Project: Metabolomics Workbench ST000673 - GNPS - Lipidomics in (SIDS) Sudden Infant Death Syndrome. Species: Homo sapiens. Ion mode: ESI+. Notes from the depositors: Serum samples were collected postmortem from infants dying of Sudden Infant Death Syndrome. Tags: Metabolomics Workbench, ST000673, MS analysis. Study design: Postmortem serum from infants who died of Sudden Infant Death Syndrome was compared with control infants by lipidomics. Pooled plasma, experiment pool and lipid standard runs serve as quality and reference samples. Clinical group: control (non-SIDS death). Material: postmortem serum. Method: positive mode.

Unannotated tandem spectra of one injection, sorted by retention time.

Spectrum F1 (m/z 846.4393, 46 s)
```text
119.086   110,
135.080   32,
281.138   80,
295.117   17,
397.199   20,
415.210   999,
432.236   272,
846.438   131
```

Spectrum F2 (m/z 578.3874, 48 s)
```text
125.097   14,
171.101   44,
211.132   18,
229.143   69,
239.163   11,
257.175   37,
287.185   91,
297.206   15,
315.216   156,
399.237   24,
427.268   34,
457.280   41,
467.296   14,
485.309   255,
543.351   999,
561.363   28,
578.388   332
```

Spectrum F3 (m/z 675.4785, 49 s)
```text
59.052   18,
89.061   23,
101.096   16,
115.111   18,
131.108   18,
133.084   29,
145.120   23,
147.102   25,
159.138   51,
160.142   21,
177.114   16,
189.148   17,
191.129   20,
203.162   27,
205.147   15,
217.174   19,
219.161   15,
261.115   17,
415.206   26,
437.190   68,
453.160   16,
556.162   36,
557.152   22,
571.178   18,
614.179   85,
615.181   999,
616.175   382,
617.181   122,
658.481   91,
666.956   41,
667.473   14,
673.319   24
```

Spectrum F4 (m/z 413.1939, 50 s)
```text
57.034   8,
59.065   43,
69.038   38,
79.058   14,
81.038   18,
83.053   9,
85.031   9,
87.082   14,
88.113   19,
91.054   7,
100.112   10,
103.055   16,
105.068   10,
111.042   40,
119.083   58,
123.084   23,
129.054   72,
131.057   12,
133.064   572,
135.077   9,
145.099   18,
157.098   26,
199.113   22,
263.129   249,
279.121   574,
372.155   20,
395.188   150,
395.321   41,
396.280   10,
413.197   999
```

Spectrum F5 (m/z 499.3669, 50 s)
```text
57.075   29,
59.052   43,
85.079   17,
85.085   17,
87.079   29,
89.061   74,
100.114   63,
101.107   107,
101.128   19,
102.132   22,
119.088   28,
133.088   33,
139.073   22,
145.121   23,
157.010   32,
159.141   48,
189.151   35,
191.124   17,
203.166   45,
217.180   70,
231.054   38,
231.153   38,
239.156   88,
241.195   20,
277.214   32,
283.175   64,
284.175   32,
373.970   24,
394.315   50,
415.225   103,
421.317   52,
439.207   182,
446.326   93,
464.350   54,
490.853   445,
499.364   999
```

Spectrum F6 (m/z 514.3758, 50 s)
```text
55.059   20,
83.087   65,
89.060   31,
100.113   999,
119.086   358,
133.084   31,
135.080   102,
159.137   37,
189.148   21,
203.162   31,
281.139   90,
371.228   45,
415.209   934,
454.156   59,
497.300   24,
497.366   68,
505.861   171,
514.378   388
```

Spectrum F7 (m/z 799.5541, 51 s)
```text
101.101   7,
133.084   8,
145.124   7,
147.100   14,
159.138   14,
177.112   6,
191.127   10,
203.164   13,
233.173   6,
261.205   6,
279.185   8,
384.241   11,
385.206   6,
385.237   13,
397.203   9,
398.195   6,
414.216   8,
437.187   7,
453.166   32,
455.149   6,
616.173   21,
646.443   5,
762.501   6,
791.042   31,
799.552   999
```

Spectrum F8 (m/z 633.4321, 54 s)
```text
59.064   15,
498.147   18,
557.162   43,
571.175   28,
615.167   13,
616.175   999,
616.353   10,
633.430   302
```

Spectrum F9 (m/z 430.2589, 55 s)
```text
69.041   16,
88.077   37,
88.114   397,
97.101   16,
105.070   55,
113.099   15,
115.077   29,
119.087   66,
125.098   21,
133.065   550,
133.093   22,
133.102   17,
135.077   41,
150.091   16,
151.076   20,
171.101   48,
217.188   35,
225.186   166,
231.143   15,
251.129   341,
257.173   179,
263.130   113,
263.241   16,
279.122   290,
281.241   19,
313.122   17,
353.205   18,
377.302   50,
385.196   66,
395.190   140,
395.279   213,
395.295   50,
413.195   612,
413.229   32,
413.284   109,
430.257   999
```

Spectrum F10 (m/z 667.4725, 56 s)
```text
59.053   19,
89.061   27,
103.076   8,
115.110   9,
129.093   10,
131.109   11,
133.088   21,
145.122   19,
159.137   57,
161.108   9,
189.148   15,
191.127   30,
203.162   22,
205.140   22,
217.172   12,
235.151   12,
291.217   14,
293.198   10,
323.211   26,
351.233   8,
437.183   16,
453.163   14,
456.330   11,
530.386   10,
558.412   8,
572.388   11,
588.421   11,
605.265   14,
607.334   8,
614.173   52,
614.209   14,
632.384   8,
658.969   61,
659.456   23,
665.354   9,
667.475   999
```

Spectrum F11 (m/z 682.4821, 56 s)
```text
59.054   16,
89.063   8,
103.078   10,
115.112   12,
133.085   24,
145.121   12,
147.098   21,
159.140   29,
177.111   19,
191.126   18,
203.162   13,
205.142   5,
217.178   6,
221.135   11,
235.157   8,
249.171   11,
285.714   11,
293.199   16,
505.154   16,
541.359   7,
570.330   7,
584.335   5,
588.391   5,
620.397   7,
622.185   121,
665.441   6,
673.964   44,
674.497   6,
682.480   999
```

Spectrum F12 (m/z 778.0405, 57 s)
```text
133.085   15,
147.102   16,
159.139   23,
160.141   14,
173.156   15,
203.161   18,
229.143   35,
257.179   20,
315.212   24,
316.213   14,
409.258   13,
428.271   25,
435.162   16,
436.152   13,
485.314   20,
486.309   40,
487.306   27,
513.353   19,
515.330   46,
572.375   13,
616.164   62,
616.183   70,
617.160   12,
617.185   37,
619.174   19,
657.409   33,
674.235   25,
684.463   11,
685.413   49,
742.479   156,
743.471   332,
760.494   33,
761.531   28,
769.524   18,
776.114   12,
778.044   999
```
